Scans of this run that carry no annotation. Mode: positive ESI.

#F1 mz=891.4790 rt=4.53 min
m/z;height
891.4766;100
579.1819;1
847.1809;1
385.1007;1
111.0463;1
784.1583;1
743.7410;1

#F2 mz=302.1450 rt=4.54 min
m/z;height
256.1750;100
256.1656;71
228.1745;70
238.1611;67
284.1602;49
212.1483;41
284.1716;34
186.1318;33
220.1334;29
188.1447;25
220.1449;18
285.1722;18
238.0511;16
198.1281;13

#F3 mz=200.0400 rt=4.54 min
m/z;height
154.0664;100
156.0796;58
128.0636;22
155.0693;21
129.0701;12
157.0825;7
127.0615;7
78.0333;7
127.0504;5
185.1214;5
117.9317;4
115.0556;4
155.0855;3
72.9367;3

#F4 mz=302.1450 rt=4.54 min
m/z;height
256.1705;100
284.1665;47
228.1763;46
238.1618;21
257.1807;19
186.1258;17
221.1351;15
238.0551;13
228.1857;12
187.1381;11
188.1422;11
285.1729;10
256.0968;9
266.0551;9

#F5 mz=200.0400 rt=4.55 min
m/z;height
154.0649;100
156.0799;53
128.0621;22
156.0913;18
155.0742;17
129.0688;14
184.1099;5
115.0545;5
127.0561;4
103.0514;4
96.9638;3
198.0584;3
157.0889;3
78.0413;3

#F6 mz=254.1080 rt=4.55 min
m/z;height
154.0524;100
136.0369;53
126.0584;28
172.0605;15
111.0479;13
112.0371;13
83.0518;12
136.0490;12
137.0223;12
133.0327;12
137.0587;11
107.0866;11
128.9888;11
153.0274;11

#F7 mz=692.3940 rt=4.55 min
m/z;height
675.3810;100
133.0863;72
177.1158;32
155.0706;30
692.3960;19
217.1122;18
437.2407;17
676.3804;15
89.0574;15
221.1493;15
287.1452;14
481.2702;13
393.2227;13
177.1069;12

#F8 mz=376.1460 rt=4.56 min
m/z;height
277.0715;100
167.0715;40
207.0643;20
277.0838;17
181.0566;14
235.0625;13
278.0735;13
181.0465;11
83.0875;9
100.1171;8
100.1083;8
203.0438;7
170.1246;7
203.0314;7

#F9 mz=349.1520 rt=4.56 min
m/z;height
149.0238;100
222.0711;74
138.0673;72
117.0677;69
145.0204;59
97.0723;58
259.0842;55
318.1243;48
189.0926;47
332.2236;47
114.0939;46
220.1881;46
303.1680;46
309.1855;43

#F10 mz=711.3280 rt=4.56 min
m/z;height
653.3322;100
683.3725;77
377.1231;70
397.1898;60
580.2123;60
341.2660;56
550.2714;53
471.3582;45
566.4249;43
227.1723;42
292.1417;42
357.0905;40
607.1331;40
693.4772;38

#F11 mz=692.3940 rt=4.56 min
m/z;height
675.3770;100
133.0854;81
676.3901;34
155.0690;31
177.1097;26
675.4085;25
173.0815;19
89.0615;17
692.4038;17
99.0417;16
221.1375;14
349.1884;14
243.1203;14
111.0432;14

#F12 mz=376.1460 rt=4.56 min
m/z;height
277.0726;100
167.0720;39
181.0513;15
100.1147;11
278.0747;11
207.0652;9
203.0339;8
235.0598;6
295.1759;6
149.0277;6
295.1629;6
248.0548;5
207.0763;4
100.1084;4

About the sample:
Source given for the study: cover crops
Preparation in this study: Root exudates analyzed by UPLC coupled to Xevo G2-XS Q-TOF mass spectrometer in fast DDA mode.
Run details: material: root exudate
Dataset: CoverCrop RootExudates LCMS/MS DDA
Keywords: cover crops
Accession: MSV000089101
